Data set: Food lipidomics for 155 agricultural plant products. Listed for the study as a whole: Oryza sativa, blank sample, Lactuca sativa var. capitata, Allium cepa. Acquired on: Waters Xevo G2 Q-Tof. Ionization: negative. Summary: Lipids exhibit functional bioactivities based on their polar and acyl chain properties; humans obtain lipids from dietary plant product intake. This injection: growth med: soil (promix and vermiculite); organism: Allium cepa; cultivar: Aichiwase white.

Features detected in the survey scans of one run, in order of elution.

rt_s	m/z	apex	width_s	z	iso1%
410	159.979	3.0e2	5	-	-
410	195.810	8.5e2	8	-	-
410	182.836	4.1e2	4	-	-
410	793.421	2.5e2	1	-	-
410	670.456	4.0e2	3	-	-
411	1468.927	5.7e2	6	-	-
411	673.475	2.5e2	3	-	-
411	199.804	8.0e2	5	-	-
411	871.624	7.5e2	3	1	30
411	1062.799	4.4e2	3	-	-
411	101.930	3.1e2	2	-	-
411	819.536	3.0e2	3	-	-
411	137.033	2.5e2	3	-	-
411	106.040	2.3e2	2	-	-
412	1531.915	4.5e2	5	-	-
412	160.839	2.7e2	4	-	-
412	101.936	2.7e2	6	-	-
412	884.633	2.6e2	2	-	-
412	322.717	3.9e2	6	-	-
412	231.934	2.8e2	3	-	-
412	137.007	2.6e2	6	-	-
412	142.884	2.3e2	5	-	-
413	856.608	2.4e2	2	-	-
413	106.044	3.1e2	5	-	-
414	200.857	2.4e2	4	-	-
414	1061.832	5.0e2	3	-	-
416	631.537	5.9e2	4	-	-
416	162.841	5.2e2	3	-	-
416	621.502	2.0e2	3	-	-
416	144.883	5.2e2	5	-	-
416	670.436	3.9e2	3	-	-
416	134.034	3.4e2	1	-	-
416	142.881	3.0e2	3	-	-
417	195.812	6.8e2	9	-	-
417	106.041	6.3e2	2	-	-
417	481.486	4.1e2	7	-	-
418	255.819	4.1e2	4	-	-
418	697.478	3.3e2	7	-	-
418	123.052	2.1e2	4	-	-
418	601.553	7.4e2	6	-	-
